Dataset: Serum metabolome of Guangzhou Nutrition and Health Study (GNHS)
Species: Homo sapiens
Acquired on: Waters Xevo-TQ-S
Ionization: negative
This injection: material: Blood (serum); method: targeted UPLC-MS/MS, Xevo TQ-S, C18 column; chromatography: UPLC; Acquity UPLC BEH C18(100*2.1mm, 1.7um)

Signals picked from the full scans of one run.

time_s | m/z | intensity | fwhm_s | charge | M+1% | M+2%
60 | 209.000 | 8.2e3 | 1 | - | - | -
62 | 179.900 | 1.7e3 | 1 | - | - | -
63 | 209.000 | 7.4e3 | 1 | - | - | -
65 | 179.900 | 1.2e3 | 1 | - | - | -
66 | 211.000 | 1.3e4 | 2 | - | - | -
69 | 209.000 | 1.2e7 | 1 | - | - | -
69 | 211.000 | 3.4e6 | 1 | - | - | -
70 | 179.900 | 1.6e4 | 1 | - | - | -
74 | 179.900 | 4.6e4 | 3 | - | - | -
77 | 209.000 | 9.6e5 | 5 | - | - | -
78 | 211.000 | 2.2e5 | 5 | - | - | -
86 | 179.900 | 4.2e4 | 2 | - | - | -
89 | 209.000 | 1.9e4 | 3 | - | - | -
91 | 179.900 | 4.2e4 | 2 | - | - | -
92 | 251.000 | 5.4e4 | 1 | - | - | -
95 | 179.900 | 5.2e4 | 2 | - | - | -
96 | 211.000 | 4.8e3 | 1 | - | - | -
97 | 209.000 | 6.5e3 | 1 | - | - | -
98 | 211.000 | 2.0e3 | 2 | - | - | -
99 | 299.000 | 7.3e4 | 5 | - | - | -
100 | 257.000 | 1.3e2 | 2 | - | - | -
100 | 211.000 | 1.5e3 | 1 | - | - | -
103 | 209.000 | 2.2e4 | 2 | - | - | -
104 | 179.900 | 4.5e4 | 2 | - | - | -
104 | 330.000 | 1.7e4 | 3 | - | - | -
107 | 209.000 | 1.1e4 | 3 | - | - | -
112 | 330.000 | 3.3e5 | 4 | - | - | -
120 | 179.900 | 4.7e4 | 2 | - | - | -
